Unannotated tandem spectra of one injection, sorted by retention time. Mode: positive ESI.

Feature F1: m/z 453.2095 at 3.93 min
<productMz>147.0484 149.0563 209.0804 251.1189 335.1850 341.2162 433.2214 451.1938 451.2687 453.2096</productMz>
<intensity>6 6 7 6 6 6 6 7 40 100</intensity>

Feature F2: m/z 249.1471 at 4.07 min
<productMz>81.0711 119.0822 121.1038 130.9801 204.0551 214.0822 214.1275 236.1050 247.0967 249.1483</productMz>
<intensity>13 10 8 10 9 9 20 8 9 100</intensity>

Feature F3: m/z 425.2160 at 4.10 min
<productMz>149.0957 215.0244 267.1149 269.1475 385.1698 408.2187 409.2236 423.1677 423.2545 425.2162</productMz>
<intensity>7 7 8 11 7 7 8 9 17 100</intensity>

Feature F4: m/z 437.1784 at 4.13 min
<productMz>228.1324 229.1323 245.1389 246.1420 247.1459 416.2353 417.2378 435.1691 435.2346 437.1755</productMz>
<intensity>23 19 20 48 32 20 33 29 100 78</intensity>

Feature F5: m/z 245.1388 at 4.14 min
<productMz>80.0606 97.0996 125.0983 143.1064 171.1001 189.1126 192.0718 227.0895 227.1287 245.1413</productMz>
<intensity>7 18 22 10 7 18 6 6 8 100</intensity>

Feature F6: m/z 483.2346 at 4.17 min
<productMz>123.0428 151.1095 227.1666 323.0881 323.1969 427.2681 446.2230 480.2424 481.2504 483.2400</productMz>
<intensity>11 10 8 7 7 7 7 11 18 100</intensity>

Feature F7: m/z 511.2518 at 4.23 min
<productMz>131.0832 227.1294 245.0795 291.1167 323.1418 327.1246 508.3855 509.2627 509.3110 511.2500</productMz>
<intensity>4 5 3 3 3 4 3 16 5 100</intensity>

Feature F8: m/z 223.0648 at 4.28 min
<productMz>85.0654 113.0374 144.0592 191.1527 193.0997 209.0085 210.1007 211.1055 220.0888 223.0631</productMz>
<intensity>11 12 9 12 10 11 13 11 9 100</intensity>

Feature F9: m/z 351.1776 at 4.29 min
<productMz>149.0972 179.1085 219.1317 233.1897 241.1802 258.0883 319.1808 349.1248 349.1972 351.1791</productMz>
<intensity>6 7 8 6 6 8 6 8 22 100</intensity>

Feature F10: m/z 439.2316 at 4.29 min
<productMz>121.0983 173.0886 195.1008 201.1288 213.0936 230.9947 423.2747 437.1446 437.2186 439.2281</productMz>
<intensity>11 14 11 11 11 12 12 14 45 100</intensity>

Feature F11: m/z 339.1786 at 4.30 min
<productMz>149.0572 163.0756 337.0348 337.1039 337.1609 339.1788</productMz>
<intensity>3 2 2 100 2 23</intensity>

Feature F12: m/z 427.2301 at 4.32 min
<productMz>137.0977 139.1072 149.0577 149.0957 312.2236 354.1993 367.0996 411.2387 425.2171 427.2298</productMz>
<intensity>5 5 5 4 4 4 4 5 17 100</intensity>

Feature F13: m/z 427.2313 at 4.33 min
<productMz>149.0575 171.1029 205.1575 223.1322 227.1286 298.1348 407.0486 411.2409 425.2504 427.2326</productMz>
<intensity>9 9 7 7 15 7 7 8 15 100</intensity>

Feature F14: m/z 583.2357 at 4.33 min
<productMz>83.0484 338.1029 365.1262 367.1727 463.1907 523.2109 580.3477 581.3120 581.3691 583.2407</productMz>
<intensity>13 14 13 14 19 32 20 13 24 100</intensity>

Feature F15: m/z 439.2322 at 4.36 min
<productMz>209.0467 215.1396 263.0756 270.0583 329.9758 333.2153 421.2401 436.2661 437.2442 439.2281</productMz>
<intensity>5 5 5 6 6 5 6 5 25 100</intensity>

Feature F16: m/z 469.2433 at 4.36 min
<productMz>125.0987 259.1561 261.1096 283.1510 387.1952 403.0906 451.2426 467.2242 467.2576 469.2411</productMz>
<intensity>9 9 22 11 11 8 16 25 19 100</intensity>

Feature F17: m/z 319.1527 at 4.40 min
<productMz>95.0785 139.0735 149.0587 150.0677 169.0898 187.1050 265.9648 285.2148 306.0499 319.1507</productMz>
<intensity>9 9 9 14 7 8 6 7 7 100</intensity>

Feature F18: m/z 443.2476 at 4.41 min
<productMz>133.0634 133.1030 163.0711 227.1293 233.0811 271.1343 305.1570 407.2175 425.2381 441.2151</productMz>
<intensity>53 71 69 100 67 62 52 56 74 59</intensity>

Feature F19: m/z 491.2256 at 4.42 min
<productMz>125.0974 207.1366 237.1213 281.1577 289.1398 407.9741 471.2309 489.2529 489.3015 491.2251</productMz>
<intensity>26 13 15 14 15 13 13 32 28 100</intensity>

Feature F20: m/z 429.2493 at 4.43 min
<productMz>133.0620 137.0997 189.1134 203.1314 227.1261 241.1451 395.2425 411.2509 427.2674 429.2515</productMz>
<intensity>15 16 21 21 18 24 17 18 40 100</intensity>

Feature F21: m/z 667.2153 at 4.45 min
<productMz>337.0702 337.1048 337.1968 338.1057 353.0992 354.1016 355.1059 665.4155</productMz>
<intensity>3 46 5 9 100 20 3 3</intensity>

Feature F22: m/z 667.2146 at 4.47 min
<productMz>324.2405 335.1780 335.2235 337.1037 338.1110 338.2343 353.0992 353.2235 354.1052 665.3495</productMz>
<intensity>4 5 5 65 17 4 100 5 25 5</intensity>

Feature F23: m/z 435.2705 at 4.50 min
<productMz>111.0832 163.0699 189.1302 193.0823 235.1232 415.2416 417.2515 433.2193 433.2556 435.2723</productMz>
<intensity>10 7 9 8 8 8 8 14 23 100</intensity>

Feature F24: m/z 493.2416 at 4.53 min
<productMz>99.0447 148.0836 245.1386 249.1092 261.1208 305.1377 470.2689 491.2539 491.2959 493.2441</productMz>
<intensity>4 4 6 14 5 16 3 11 10 100</intensity>

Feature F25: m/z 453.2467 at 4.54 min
<productMz>137.0950 153.0916 209.0538 209.1157 233.0766 263.0838 267.1231 451.1800 451.2541 453.2458</productMz>
<intensity>5 4 4 4 4 5 9 8 13 100</intensity>

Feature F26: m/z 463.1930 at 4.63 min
<productMz>203.1409 233.0722 245.1527 319.1120 347.1232 425.9819 445.2391 461.2442 461.2835 463.1948</productMz>
<intensity>5 7 6 5 8 5 5 8 6 100</intensity>

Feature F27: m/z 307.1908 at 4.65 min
<productMz>139.0725 149.0712 177.0943 191.0671 191.1037 289.1820 290.1884 291.1797 305.1771 307.1872</productMz>
<intensity>10 10 20 16 11 52 13 11 13 100</intensity>

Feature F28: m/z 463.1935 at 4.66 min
<productMz>123.0416 149.0598 203.1092 227.1279 233.0727 323.1594 347.1165 426.2638 461.2628 463.1989</productMz>
<intensity>9 7 6 11 11 7 18 8 18 100</intensity>

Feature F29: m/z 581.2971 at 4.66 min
<productMz>209.0734 227.1260 269.1041 337.1048 338.1140 363.2136 409.2463 578.3378 579.2836 579.3441</productMz>
<intensity>13 14 13 48 18 15 13 37 25 100</intensity>

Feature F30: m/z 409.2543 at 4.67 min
<productMz>123.0828 123.1148 125.0623 157.1012 265.1022 373.2066 393.3052 407.2083 407.2459 409.2552</productMz>
<intensity>15 9 9 14 12 9 10 16 14 100</intensity>

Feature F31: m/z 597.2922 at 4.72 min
<productMz>183.0627 227.1322 337.1111 378.2299 423.2032 424.2059 594.3250 595.2684 595.3156 597.2886</productMz>
<intensity>5 6 6 5 13 5 5 7 18 100</intensity>

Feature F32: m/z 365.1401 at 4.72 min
<productMz>81.0358 85.0445 143.0658 151.1163 243.1073 319.1005 325.3544 363.1699 363.2108 365.1357</productMz>
<intensity>2 2 2 3 2 2 2 3 7 100</intensity>

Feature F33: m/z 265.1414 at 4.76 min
<productMz>107.0868 116.9974 181.0783 184.0689 200.9531 221.1390 243.0989 249.0363 255.1411 265.1397</productMz>
<intensity>7 4 4 4 4 4 4 4 4 100</intensity>

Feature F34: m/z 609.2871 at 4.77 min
<productMz>209.0815 279.2310 297.2056 337.1028 421.1782 435.1972 606.3342 607.3006 607.3354 609.2922</productMz>
<intensity>5 6 5 5 5 8 7 16 12 100</intensity>

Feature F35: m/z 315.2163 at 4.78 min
<productMz>105.0320 149.0589 150.0629 155.1027 173.1201 189.1112 279.2014 279.2302 297.2105 315.2162</productMz>
<intensity>8 100 14 4 11 4 4 6 6 11</intensity>

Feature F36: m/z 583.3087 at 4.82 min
<productMz>211.0930 267.1576 337.1110 379.1776 395.2047 410.2208 423.1973 581.2925 581.3617 583.3052</productMz>
<intensity>6 4 6 5 7 5 8 23 4 100</intensity>

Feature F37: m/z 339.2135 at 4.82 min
<productMz>163.0768 211.0902 337.1050 337.1950 337.2314 337.2806 339.2132</productMz>
<intensity>2 2 100 2 6 2 11</intensity>

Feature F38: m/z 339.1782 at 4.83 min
<productMz>337.1048 337.1662 337.2000 337.2329 339.1766</productMz>
<intensity>100 2 3 3 21</intensity>

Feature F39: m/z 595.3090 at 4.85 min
<productMz>143.1084 227.1280 279.1552 280.1600 337.1045 338.1051 592.4175 593.3257 593.3781 595.3121</productMz>
<intensity>8 6 36 6 31 13 11 28 7 100</intensity>

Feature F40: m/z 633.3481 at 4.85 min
<productMz>125.0980 227.1276 337.1047 399.2334 415.2345 427.2284 445.2468 551.3219 569.3246 615.3449</productMz>
<intensity>37 100 32 33 63 49 44 31 28 28</intensity>

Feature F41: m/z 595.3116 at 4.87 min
<productMz>267.1247 279.1565 307.0884 337.1074 355.2461 358.2967 365.1407 592.4082 593.3300 595.3055</productMz>
<intensity>8 27 9 15 8 8 12 10 34 100</intensity>

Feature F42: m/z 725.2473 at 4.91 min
<productMz>213.1135 245.0720 246.0653 249.0716 363.6966 439.1671 627.2659 628.2598 722.4374 723.4867</productMz>
<intensity>15 30 21 17 16 15 100 43 18 85</intensity>

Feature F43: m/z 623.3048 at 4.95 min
<productMz>125.0972 209.0816 211.0936 307.1824 435.2013 437.2152 620.3778 621.2934 621.4174 623.3036</productMz>
<intensity>2 3 2 2 10 9 2 3 12 100</intensity>

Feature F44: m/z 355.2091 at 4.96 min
<productMz>147.0445 149.0610 156.9860 191.0707 209.0784 267.0696 308.1541 353.1557 353.2255 355.2092</productMz>
<intensity>5 10 6 5 22 5 4 7 6 100</intensity>

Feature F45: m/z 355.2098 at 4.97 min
<productMz>147.0444 149.0597 153.0971 161.0910 191.0713 308.1360 321.2451 335.1879 353.2337 355.2088</productMz>
<intensity>8 13 5 3 8 3 3 3 8 100</intensity>

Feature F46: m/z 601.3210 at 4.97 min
<productMz>123.0817 227.1290 337.1138 365.1457 397.2178 413.2142 583.3145 584.3122 598.3335 599.3334</productMz>
<intensity>19 77 24 20 25 46 100 48 32 27</intensity>

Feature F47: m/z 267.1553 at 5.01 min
<productMz>93.0719 108.0463 117.0047 120.0888 137.1290 161.1329 172.0052 183.1465 249.1481 267.1564</productMz>
<intensity>9 12 9 15 9 10 8 12 13 100</intensity>

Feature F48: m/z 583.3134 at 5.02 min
<productMz>181.0832 211.1111 267.1588 337.1042 347.1650 470.0675 580.3668 581.3063 581.3606 583.3112</productMz>
<intensity>8 9 8 34 6 7 9 34 17 100</intensity>

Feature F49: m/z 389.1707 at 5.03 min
<productMz>149.0646 157.0997 177.0285 179.1569 271.1452 333.1085 355.2817 387.1950 387.2626 389.1686</productMz>
<intensity>16 14 15 12 15 16 23 35 16 100</intensity>

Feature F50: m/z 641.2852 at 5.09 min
<productMz>227.0581 227.1300 245.0715 263.0812 319.1130 453.1821 471.1867 639.3159 639.3637 641.2828</productMz>
<intensity>26 48 19 29 11 57 26 12 10 100</intensity>

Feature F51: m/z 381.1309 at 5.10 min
<productMz>135.1160 166.0983 195.1029 225.1080 241.0733 251.0663 255.0925 361.2379 379.2114 381.1342</productMz>
<intensity>11 9 7 12 7 9 8 9 13 100</intensity>

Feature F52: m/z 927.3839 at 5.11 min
<productMz>221.1307 305.1886 567.2563 747.3215 807.3344 867.3525 868.3688 923.0153 924.0103 927.3849</productMz>
<intensity>6 7 5 6 8 14 11 23 7 100</intensity>

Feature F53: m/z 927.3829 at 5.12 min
<productMz>365.2169 627.2702 687.3094 747.3092 807.3412 867.3637 868.3699 923.0147 924.0126 927.3822</productMz>
<intensity>6 6 6 8 8 16 12 24 11 100</intensity>

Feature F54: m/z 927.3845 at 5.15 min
<productMz>247.1508 507.2430 627.2754 687.3051 790.9933 807.3368 867.3599 923.0054 924.0175 927.3799</productMz>
<intensity>6 6 6 8 7 12 9 24 10 100</intensity>

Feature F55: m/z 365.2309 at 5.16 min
<productMz>243.0991 249.0628 249.1459 299.1970 307.1439 349.2303 363.1147 363.1674 363.2179 365.2322</productMz>
<intensity>21 18 24 13 16 17 26 14 29 100</intensity>

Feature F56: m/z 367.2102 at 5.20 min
<productMz>191.0787 193.1145 267.1540 300.1328 317.1563 333.2383 365.1368 365.2281 365.2781 367.2068</productMz>
<intensity>3 3 4 4 4 4 100 26 4 38</intensity>

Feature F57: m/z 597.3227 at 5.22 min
<productMz>121.1041 135.1191 189.1106 227.1321 289.1462 455.2218 541.3348 595.1927 595.3085 597.3253</productMz>
<intensity>2 2 4 2 3 2 3 2 24 100</intensity>

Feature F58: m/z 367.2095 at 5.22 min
<productMz>100.0829 121.0656 121.0977 159.1219 244.0971 249.1446 365.1351 365.1946 365.2318 367.2118</productMz>
<intensity>4 5 5 5 5 7 100 24 46 44</intensity>

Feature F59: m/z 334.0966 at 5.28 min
<productMz>105.0336 149.0598 150.0634 197.0126 215.0226 334.0969</productMz>
<intensity>10 100 15 3 4 24</intensity>

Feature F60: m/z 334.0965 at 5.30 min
<productMz>105.0336 149.0597 150.0633 179.0016 197.0125 215.0233 334.0965</productMz>
<intensity>12 100 14 2 3 4 32</intensity>

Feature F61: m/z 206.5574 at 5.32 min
<productMz>105.0341 148.0916 150.9847 165.1161 175.9172 177.0908 180.0049 195.0321 195.0525 197.0152</productMz>
<intensity>100 21 10 18 14 10 9 11 17 41</intensity>

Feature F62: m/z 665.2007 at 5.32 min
<productMz>149.0583 334.0963 337.1035 337.2015 338.1081 351.0862 351.1173 353.0811 355.2170 373.2259</productMz>
<intensity>5 6 100 5 22 8 9 21 5 20</intensity>

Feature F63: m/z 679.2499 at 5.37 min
<productMz>337.1049 338.1101 363.2253 365.1357 365.2059 365.2345 366.1390 367.1465 677.3781 677.4509</productMz>
<intensity>58 17 4 100 3 5 22 3 3 5</intensity>

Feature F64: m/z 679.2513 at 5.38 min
<productMz>337.1052 338.1071 363.2440 365.1366 365.2269 366.1396 367.2067 411.2412 677.3509 677.4474</productMz>
<intensity>63 10 3 100 9 18 4 3 5 7</intensity>

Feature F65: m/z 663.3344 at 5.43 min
<productMz>227.1318 233.0816 249.1093 337.1045 337.2376 338.1083 349.1995 353.1024 475.2297 663.3353</productMz>
<intensity>5 9 5 100 14 16 6 5 6 48</intensity>

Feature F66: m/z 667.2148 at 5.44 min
<productMz>233.0790 243.0908 337.1046 337.2357 338.1079 338.2384 339.2481 353.0991 354.1040 664.3377</productMz>
<intensity>6 3 100 18 19 4 5 9 3 5</intensity>

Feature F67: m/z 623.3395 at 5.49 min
<productMz>125.0951 209.1168 211.0942 227.1288 309.1645 337.1072 367.2177 435.2349 621.3326 623.3409</productMz>
<intensity>5 4 5 5 6 9 5 12 5 100</intensity>

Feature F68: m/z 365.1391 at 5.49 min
<productMz>149.1810 197.1704 217.1902 275.1319 292.1414 329.1089 363.1851 363.2234 363.2568 365.1348</productMz>
<intensity>3 2 2 2 2 2 2 4 3 100</intensity>

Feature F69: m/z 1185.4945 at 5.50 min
<productMz>171.1147 227.1471 885.3720 945.4064 1006.4329 1065.4331 1125.4675 1126.4800 1127.4805 1185.4949</productMz>
<intensity>5 4 6 7 7 9 17 11 4 100</intensity>

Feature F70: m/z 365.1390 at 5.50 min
<productMz>125.0654 133.0998 159.0047 163.0759 192.0955 203.1273 263.1188 267.1930 337.0683 365.1356</productMz>
<intensity>3 2 2 2 2 3 4 2 2 100</intensity>

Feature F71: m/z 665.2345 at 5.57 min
<productMz>335.2137 337.1059 337.2313 338.1138 351.1206 352.1248 353.1212 425.2642 663.3506 663.4178</productMz>
<intensity>4 56 4 10 100 34 4 3 5 4</intensity>

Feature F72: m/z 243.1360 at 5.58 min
<productMz>85.1008 99.1174 163.1086 175.0869 190.9707 218.1001 231.0586 237.8936 240.8926 243.1358</productMz>
<intensity>17 8 10 17 10 8 11 10 8 100</intensity>

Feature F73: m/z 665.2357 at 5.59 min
<productMz>337.1038 337.2274 338.0695 338.1103 351.1199 352.1243 353.1241 663.4297</productMz>
<intensity>70 2 2 13 100 20 2 4</intensity>

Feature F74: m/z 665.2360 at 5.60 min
<productMz>337.1046 337.2383 338.1069 351.1202 352.1248 365.1373 663.3633 663.4141</productMz>
<intensity>77 3 18 100 17 2 2 4</intensity>

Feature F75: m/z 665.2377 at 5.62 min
<productMz>291.1954 331.1897 333.2046 337.1059 338.1044 349.2018 351.1201 352.1241 663.3722 663.4224</productMz>
<intensity>7 6 7 79 12 6 100 20 9 18</intensity>

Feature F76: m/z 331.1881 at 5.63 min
<productMz>113.0981 119.0507 149.0605 150.0612 155.0806 163.0762 247.9298 294.1957 329.1908 331.1884</productMz>
<intensity>3 7 71 8 2 6 2 3 3 100</intensity>

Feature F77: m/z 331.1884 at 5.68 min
<productMz>149.0606 150.0652 167.1064 207.1300 213.0803 289.1549 295.2272 313.2429 313.2762 331.1882</productMz>
<intensity>100 5 3 4 4 8 4 5 5 99</intensity>

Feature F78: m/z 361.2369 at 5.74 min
<productMz>105.0201 105.0353 135.0092 149.0641 163.0747 164.0779 267.1936 313.2788 359.2719 361.2344</productMz>
<intensity>9 27 8 10 70 23 12 12 9 100</intensity>

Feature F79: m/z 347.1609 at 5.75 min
<productMz>151.0112 165.0151 187.1536 235.0265 246.1510 291.0976 323.1772 328.2593 345.1574 347.1623</productMz>
<intensity>12 12 9 11 9 13 9 10 11 100</intensity>

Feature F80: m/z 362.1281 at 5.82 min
<productMz>105.0333 163.0759 164.0795 362.1288</productMz>
<intensity>26 100 13 18</intensity>

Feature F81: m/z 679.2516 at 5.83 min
<productMz>335.2226 337.0428 337.1049 338.1089 339.1101 365.1365 366.1384 367.1412 676.4024</productMz>
<intensity>4 3 100 19 3 61 13 3 2</intensity>

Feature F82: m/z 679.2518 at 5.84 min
<productMz>335.2201 337.1054 338.1093 339.1074 365.1359 366.1408 367.1454 676.3997 677.3974</productMz>
<intensity>4 100 24 3 66 15 3 3 3</intensity>

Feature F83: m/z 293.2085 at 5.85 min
<productMz>81.0673 114.9497 139.1101 153.0936 179.0869 179.1116 203.1487 275.2034 277.2210 293.2118</productMz>
<intensity>11 11 17 12 11 13 12 31 15 100</intensity>

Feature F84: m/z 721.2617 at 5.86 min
<productMz>163.0747 164.0786 337.1117 365.1377 366.1402 379.1121 379.2529 380.1208 381.2415 719.4245</productMz>
<intensity>29 5 5 100 20 45 5 13 6 10</intensity>

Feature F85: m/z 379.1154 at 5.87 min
<productMz>93.0653 105.0328 163.0752 164.0781 223.1151 251.1505 301.2543 359.6799 377.2324 379.1183</productMz>
<intensity>4 26 100 18 3 3 6 3 5 75</intensity>

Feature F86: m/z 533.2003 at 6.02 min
<productMz>105.0332 163.0760 197.0122 301.1100 362.1290 363.1313 399.1131 503.1379 504.1360 521.1506</productMz>
<intensity>9 12 5 5 100 11 7 12 4 7</intensity>

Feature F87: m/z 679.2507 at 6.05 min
<productMz>133.0911 337.1055 337.2045 338.1088 365.1362 366.1385 367.1415</productMz>
<intensity>2 30 3 6 100 24 3</intensity>

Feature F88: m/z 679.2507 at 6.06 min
<productMz>89.0583 133.0854 337.1045 338.1080 365.1358 366.1406 367.1393</productMz>
<intensity>2 3 30 6 100 24 4</intensity>

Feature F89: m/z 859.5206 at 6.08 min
<productMz>89.0611 133.0850 177.1132 247.2045 265.1706 848.5430 856.5037 857.0384 857.5386 859.5150</productMz>
<intensity>6 9 6 3 4 3 4 35 40 100</intensity>

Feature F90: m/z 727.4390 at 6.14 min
<productMz>89.0597 133.0857 177.1114 221.1377 247.2063 291.2317 716.4454 724.9576 725.4605 727.4370</productMz>
<intensity>8 11 5 4 4 3 4 42 34 100</intensity>

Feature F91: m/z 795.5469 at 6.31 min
<productMz>136.0433 319.2272 337.1011 338.1156 481.3256 791.5934 792.6100 793.4199 793.5317 795.5438</productMz>
<intensity>2 2 4 2 4 4 4 2 13 100</intensity>

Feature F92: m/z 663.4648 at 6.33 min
<productMz>89.0599 124.9996 184.0743 337.1063 365.1353 366.1436 661.3958 661.4467 661.8986 663.4645</productMz>
<intensity>8 2 35 3 15 5 10 26 4 100</intensity>

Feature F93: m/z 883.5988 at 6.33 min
<productMz>133.0853 149.0642 399.2423 446.2415 801.0215 879.6407 880.6313 881.4785 881.5735 883.5973</productMz>
<intensity>2 2 2 2 2 6 3 3 5 100</intensity>

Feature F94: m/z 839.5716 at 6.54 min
<productMz>133.0860 819.5890 835.6263 836.6278 837.5615 837.6115 839.5706</productMz>
<intensity>1 1 4 3 1 1 100</intensity>

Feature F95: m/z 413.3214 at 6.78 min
<productMz>149.0599 159.1192 221.2358 257.1915 299.1273 355.2714 395.3654 411.3179 411.3496 413.3221</productMz>
<intensity>3 2 3 1 2 2 2 2 2 100</intensity>

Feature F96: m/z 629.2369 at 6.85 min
<productMz>133.0874 261.1226 337.1067 338.1061 409.1265 428.3605 446.3784 507.2054 611.4703 629.2344</productMz>
<intensity>6 10 29 16 12 6 12 9 12 100</intensity>

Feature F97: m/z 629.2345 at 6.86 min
<productMz>133.0849 261.1075 287.0907 311.2772 337.1071 338.1135 409.1254 507.1941 611.4739 629.2389</productMz>
<intensity>7 16 6 8 9 9 27 8 10 100</intensity>

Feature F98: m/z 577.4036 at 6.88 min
<productMz>397.3485 398.3502 415.3618 575.4127</productMz>
<intensity>20 7 3 100</intensity>

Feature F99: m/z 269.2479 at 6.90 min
<productMz>83.0853 95.0817 112.1197 113.1329 135.1126 139.1508 229.1799 229.2198 237.2241 247.2223</productMz>
<intensity>91 42 67 46 49 47 56 100 68 65</intensity>

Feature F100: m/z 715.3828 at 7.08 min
<productMz>121.0301 337.0630 337.1061 338.1063 339.1109 401.2681 615.4200 695.5738 698.1731 711.9374</productMz>
<intensity>5 6 100 22 8 12 6 5 7 5</intensity>

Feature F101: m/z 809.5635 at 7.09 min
<productMz>337.1035 465.3350 805.5242 805.6036 806.5099 806.5640 806.6149 807.4690 807.5078 809.5644</productMz>
<intensity>7 5 4 6 4 4 4 4 4 100</intensity>

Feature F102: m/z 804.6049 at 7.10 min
<productMz>133.0854 164.9341 285.2787 337.1018 447.2936 475.3088 483.3491 801.5530 802.5485 804.6152</productMz>
<intensity>33 26 28 27 28 27 25 33 36 100</intensity>

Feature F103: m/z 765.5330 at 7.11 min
<productMz>177.1247 293.1721 449.3026 450.3049 451.3021 733.8823 761.6244 762.5275 763.4615 765.5354</productMz>
<intensity>2 2 30 11 2 2 2 2 4 100</intensity>

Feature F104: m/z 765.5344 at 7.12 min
<productMz>159.1141 268.1184 337.1060 449.3050 450.3136 686.1141 762.5837 763.4255 763.5031 765.5327</productMz>
<intensity>3 4 7 33 5 4 4 4 4 100</intensity>

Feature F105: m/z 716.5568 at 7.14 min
<productMz>89.0606 133.0845 177.1257 247.8363 337.0988 341.2137 419.2496 520.2694 575.3923 716.5558</productMz>
<intensity>12 28 14 13 21 10 10 11 12 100</intensity>

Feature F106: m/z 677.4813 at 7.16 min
<productMz>164.9311 337.1058 338.1081 365.1371 366.1401 674.5333 675.4088 675.4424 675.5237 677.4820</productMz>
<intensity>1 14 4 31 5 2 2 1 1 100</intensity>

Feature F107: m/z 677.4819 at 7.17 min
<productMz>89.0603 133.0876 294.2189 337.1027 338.1129 365.1364 366.1399 367.1593 675.4177 677.4827</productMz>
<intensity>4 4 3 30 8 89 8 4 6 100</intensity>

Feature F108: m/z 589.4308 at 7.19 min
<productMz>133.0856 163.1541 317.1759 411.3615 412.3633 415.3159 586.4778 587.3753 587.8654 589.4303</productMz>
<intensity>2 1 2 11 2 1 1 1 1 100</intensity>

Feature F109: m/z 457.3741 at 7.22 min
<productMz>121.0624 123.1150 245.1898 337.1018 421.3419 422.3506 439.3578 440.3615 455.3136 455.3523</productMz>
<intensity>21 27 21 29 89 37 100 29 49 97</intensity>

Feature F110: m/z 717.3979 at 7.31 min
<productMz>149.0588 221.0596 337.1044 338.1048 365.1371 403.2867 481.7295 601.2969 715.4099 715.4878</productMz>
<intensity>6 6 100 31 8 11 6 9 7 7</intensity>

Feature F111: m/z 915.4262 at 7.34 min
<productMz>259.0365 315.0950 443.1795 499.2454 527.2306 601.2393 601.3122 602.3162 603.3128 789.9866</productMz>
<intensity>6 12 3 4 4 3 100 36 7 4</intensity>

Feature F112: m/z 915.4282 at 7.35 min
<productMz>179.0687 259.0350 315.0966 499.2487 527.2479 545.2513 601.2087 601.3107 602.3181 603.3188</productMz>
<intensity>4 6 12 4 2 4 2 100 36 4</intensity>

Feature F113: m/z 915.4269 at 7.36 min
<productMz>247.9333 259.0332 315.0987 545.2434 601.3101 602.3174 603.3211 789.9911 911.5744 911.6232</productMz>
<intensity>5 7 10 7 100 27 5 3 3 4</intensity>

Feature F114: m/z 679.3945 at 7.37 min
<productMz>101.0711 132.0815 233.0759 337.1044 338.1079 365.1355 366.1336 579.3390 677.3079 677.4454</productMz>
<intensity>27 4 4 58 12 100 26 7 4 10</intensity>

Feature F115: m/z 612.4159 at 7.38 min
<productMz>117.0880 123.0844 183.0990 215.1392 265.2307 267.1565 355.1855 411.3615 609.3517 612.4146</productMz>
<intensity>10 7 8 7 7 6 7 7 12 100</intensity>

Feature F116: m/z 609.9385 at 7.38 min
<productMz>81.0305 139.0784 176.1345 233.1694 249.1373 445.2996 448.2354 607.4078 607.4429 608.4244</productMz>
<intensity>39 73 50 62 41 61 38 100 79 51</intensity>

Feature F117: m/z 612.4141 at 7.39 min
<productMz>117.0883 175.1259 273.1888 281.1598 317.1713 337.1061 421.3454 538.3557 609.4630 612.4155</productMz>
<intensity>6 5 8 6 6 8 6 5 9 100</intensity>

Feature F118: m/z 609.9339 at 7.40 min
<productMz>117.0905 142.9464 215.1279 244.1647 411.3790 601.4205 602.4155 606.4338 607.4014 607.4532</productMz>
<intensity>51 90 61 67 56 68 48 51 100 50</intensity>

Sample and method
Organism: Homo sapiens
Acquired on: maXis
Preparation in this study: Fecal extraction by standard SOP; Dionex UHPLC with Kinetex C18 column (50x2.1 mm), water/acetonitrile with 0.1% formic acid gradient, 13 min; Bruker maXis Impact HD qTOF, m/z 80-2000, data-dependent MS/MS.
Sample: material: feces
Data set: Danone fermentation study
